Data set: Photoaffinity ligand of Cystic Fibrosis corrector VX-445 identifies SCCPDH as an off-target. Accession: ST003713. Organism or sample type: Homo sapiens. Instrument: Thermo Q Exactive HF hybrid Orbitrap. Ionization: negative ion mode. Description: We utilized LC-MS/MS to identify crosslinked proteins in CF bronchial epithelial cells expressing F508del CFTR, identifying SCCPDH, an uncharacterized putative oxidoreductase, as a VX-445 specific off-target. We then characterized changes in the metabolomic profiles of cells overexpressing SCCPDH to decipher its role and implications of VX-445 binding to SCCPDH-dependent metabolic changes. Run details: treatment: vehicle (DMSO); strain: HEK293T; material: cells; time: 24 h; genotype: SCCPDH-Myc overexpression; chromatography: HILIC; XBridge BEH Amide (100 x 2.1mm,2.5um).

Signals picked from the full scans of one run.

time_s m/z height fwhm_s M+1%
268 132.946 1.1e5 11 -
268 177.913 4.6e4 9 -
268 220.853 3.1e4 9 -
268 130.888 3.1e4 5 -
268 185.038 2.5e4 6 -
269 72.943 6.9e4 9 -
269 191.816 3.8e4 7 -
269 355.020 3.4e4 5 -
269 220.845 3.0e4 5 -
269 78.959 1.1e5 11 -
269 285.001 5.4e4 10 -
269 135.894 6.1e4 1 -
269 154.868 5.9e4 11 -
269 156.865 4.3e4 7 -
269 216.854 2.7e4 1 -
269 199.857 2.7e4 7 -
269 155.865 2.6e5 10 -
269 164.837 2.5e5 13 -
269 174.839 1.6e5 7 -
269 172.842 1.4e5 11 -
269 100.933 8.8e4 11 -
269 157.862 4.8e4 3 -
269 128.891 2.6e4 12 -
270 199.799 6.2e4 6 -
270 170.829 4.1e4 3 -
270 159.845 2.4e5 5 -
270 176.836 4.9e4 5 -
270 168.836 3.6e4 4 -
270 168.831 2.0e5 13 -
270 96.922 9.1e4 7 -
270 175.839 3.1e4 2 -
270 119.907 2.6e4 3 -
271 199.808 1.2e5 3 -
271 152.883 5.1e4 6 -
271 123.877 2.8e4 4 -
271 70.946 9.7e4 10 -
271 299.866 5.1e4 13 -
271 223.900 5.0e4 3 -
271 197.038 4.7e4 3 -
271 118.000 1.2e5 4 -
